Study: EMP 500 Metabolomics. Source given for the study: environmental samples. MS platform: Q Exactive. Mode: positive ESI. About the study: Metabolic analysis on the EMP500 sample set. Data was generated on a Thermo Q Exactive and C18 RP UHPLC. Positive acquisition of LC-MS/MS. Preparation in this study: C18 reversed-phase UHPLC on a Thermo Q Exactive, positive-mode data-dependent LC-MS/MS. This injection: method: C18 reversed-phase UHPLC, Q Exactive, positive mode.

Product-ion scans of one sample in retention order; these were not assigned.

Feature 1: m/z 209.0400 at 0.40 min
| m/z | rel. int. |
|---|---|
| 69.0338 | 26 |
| 72.0811 | 22 |
| 80.9480 | 38 |
| 82.9451 | 33 |
| 84.0809 | 18 |
| 85.0135 | 50 |
| 86.0965 | 33 |
| 99.0441 | 33 |
| 103.0240 | 335 |
| 113.0596 | 32 |
| 121.0346 | 114 |
| 129.0395 | 28 |
| 129.1024 | 18 |
| 131.0704 | 18 |
| 147.0503 | 559 |
| 148.0513 | 38 |
| 165.0609 | 211 |
| 173.0660 | 280 |
| 174.0673 | 19 |
| 191.0765 | 999 |
| 192.0782 | 92 |
| 209.0421 | 185 |

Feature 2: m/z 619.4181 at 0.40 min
| m/z | rel. int. |
|---|---|
| 66.8968 | 35 |
| 71.0336 | 29 |
| 74.0609 | 36 |
| 80.9479 | 340 |
| 82.9451 | 48 |
| 84.0806 | 55 |
| 129.1021 | 78 |
| 154.0258 | 38 |
| 164.9210 | 330 |
| 173.0784 | 999 |
| 174.0377 | 37 |
| 174.0826 | 57 |
| 264.3027 | 42 |
| 303.7651 | 42 |
| 306.8517 | 48 |

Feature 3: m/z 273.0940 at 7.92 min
| m/z | rel. int. |
|---|---|
| 90.9767 | 279 |
| 96.9215 | 11 |
| 149.0714 | 15 |
| 215.9452 | 13 |
| 230.1399 | 106 |
| 231.1234 | 24 |
| 231.1440 | 18 |
| 232.0700 | 45 |
| 273.0942 | 999 |
